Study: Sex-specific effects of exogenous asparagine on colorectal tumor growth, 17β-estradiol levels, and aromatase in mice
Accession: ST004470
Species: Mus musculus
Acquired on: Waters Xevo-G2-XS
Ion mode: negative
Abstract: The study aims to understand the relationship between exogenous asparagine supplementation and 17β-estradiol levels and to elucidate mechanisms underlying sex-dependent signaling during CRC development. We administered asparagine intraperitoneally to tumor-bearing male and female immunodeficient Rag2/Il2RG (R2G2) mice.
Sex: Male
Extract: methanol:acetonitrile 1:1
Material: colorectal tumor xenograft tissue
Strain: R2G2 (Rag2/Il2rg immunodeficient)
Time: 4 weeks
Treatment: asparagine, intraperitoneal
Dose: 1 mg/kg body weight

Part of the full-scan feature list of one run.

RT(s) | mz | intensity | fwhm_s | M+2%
440 | 587.028 | 1.1e3 | 6 | -
442 | 272.086 | 1.2e3 | 8 | -
442 | 337.080 | 4.2e3 | 5 | 9
442 | 303.081 | 2.4e3 | 5 | -
443 | 285.072 | 2.1e3 | 4 | -
443 | 168.989 | 2.3e3 | 5 | -
443 | 481.056 | 1.8e3 | 6 | -
444 | 458.029 | 2.2e3 | 5 | -
444 | 236.899 | 1.3e3 | 13 | -
444 | 292.922 | 2.0e3 | 12 | -
446 | 453.073 | 4.4e3 | 5 | 13
446 | 469.050 | 8.4e3 | 5 | -
446 | 939.105 | 1.7e3 | 5 | -
447 | 496.078 | 1.2e3 | 5 | -
448 | 652.077 | 1.2e3 | 5 | -
449 | 259.018 | 3.2e3 | 6 | -
449 | 322.041 | 2.3e3 | 7 | -
449 | 237.985 | 1.6e3 | 6 | -
450 | 78.958 | 7.8e3 | 23 | -
450 | 281.028 | 1.3e3 | 6 | -
451 | 167.995 | 1.1e3 | 4 | -
452 | 248.971 | 2.3e3 | 7 | -
452 | 979.108 | 1.7e3 | 3 | -
453 | 979.119 | 1.7e3 | 6 | -
453 | 384.982 | 1.3e3 | 5 | -
453 | 426.020 | 3.6e3 | 5 | -
454 | 184.983 | 1.3e3 | 13 | -
455 | 166.973 | 2.9e3 | 5 | -
455 | 310.955 | 2.2e3 | 4 | -
455 | 322.955 | 1.1e3 | 4 | -
456 | 154.973 | 8.6e3 | 5 | -
456 | 457.536 | 3.3e3 | 5 | -
457 | 468.558 | 5.9e3 | 5 | -
457 | 248.971 | 2.1e3 | 10 | -
457 | 606.065 | 1.2e3 | 4 | -
457 | 289.030 | 3.6e3 | 5 | -
458 | 259.018 | 2.2e3 | 2 | -
458 | 275.087 | 2.3e3 | 5 | -
458 | 259.021 | 2.1e3 | 6 | -
459 | 261.072 | 1.4e3 | 3 | -
460 | 488.560 | 5.8e3 | 5 | -
461 | 338.063 | 2.8e3 | 5 | -
462 | 477.540 | 4.6e3 | 4 | -
462 | 173.007 | 2.0e3 | 21 | -
462 | 165.038 | 1.8e3 | 21 | -
462 | 229.043 | 1.2e3 | 4 | -
462 | 196.975 | 1.1e3 | 4 | -
463 | 229.046 | 1.2e3 | 3 | -
463 | 182.057 | 2.0e3 | 11 | -
463 | 280.033 | 1.7e3 | 9 | -
464 | 242.077 | 5.8e3 | 11 | -
464 | 457.046 | 2.8e3 | 5 | -
464 | 645.577 | 2.4e3 | 3 | -
464 | 228.061 | 1.7e3 | 12 | -
465 | 645.584 | 2.7e3 | 4 | -
466 | 389.128 | 1.6e3 | 4 | -
466 | 248.974 | 1.7e3 | 3 | -
468 | 259.021 | 6.1e3 | 5 | -
468 | 604.068 | 3.5e3 | 4 | -
468 | 495.098 | 1.3e3 | 4 | -
468 | 248.968 | 1.9e3 | 3 | -
468 | 477.048 | 6.9e3 | 4 | -
469 | 645.088 | 1.9e3 | 4 | -
470 | 634.071 | 6.0e3 | 6 | -
470 | 111.007 | 5.9e3 | 15 | -
470 | 248.971 | 1.9e3 | 3 | -
471 | 418.004 | 1.6e3 | 3 | -
471 | 885.546 | 1.1e3 | 15 | 34
472 | 497.051 | 1.2e4 | 3 | -
472 | 610.110 | 4.9e3 | 3 | 15
472 | 668.075 | 2.9e3 | 3 | 9
472 | 255.232 | 1.1e3 | 2 | -
472 | 248.968 | 1.8e3 | 2 | -
472 | 640.584 | 1.6e3 | 3 | -
473 | 633.575 | 8.0e3 | 3 | -
473 | 387.115 | 2.9e3 | 5 | -
473 | 622.553 | 2.5e3 | 4 | -
473 | 248.971 | 1.9e3 | 6 | -
474 | 476.555 | 3.6e3 | 3 | -
474 | 653.579 | 1.2e4 | 3 | -
475 | 383.119 | 1.3e3 | 4 | -
476 | 763.189 | 4.2e3 | 4 | 10
476 | 496.559 | 2.8e3 | 3 | -
476 | 545.171 | 2.2e3 | 4 | -
476 | 587.177 | 1.4e3 | 3 | -
476 | 623.059 | 1.2e3 | 6 | -
476 | 320.060 | 9.8e3 | 3 | 4
476 | 622.064 | 6.7e3 | 4 | -
476 | 725.234 | 5.8e3 | 3 | 12
476 | 240.048 | 5.3e3 | 3 | -
476 | 711.215 | 3.0e3 | 4 | 9
476 | 503.157 | 1.5e3 | 6 | -
476 | 605.190 | 1.4e3 | 5 | -
477 | 653.086 | 4.8e3 | 3 | -
477 | 505.987 | 4.4e3 | 3 | -
478 | 498.067 | 1.2e3 | 3 | -
478 | 582.116 | 1.8e3 | 3 | -
479 | 622.561 | 3.6e3 | 6 | -
479 | 621.571 | 5.5e3 | 3 | -
479 | 639.137 | 3.0e3 | 2 | -
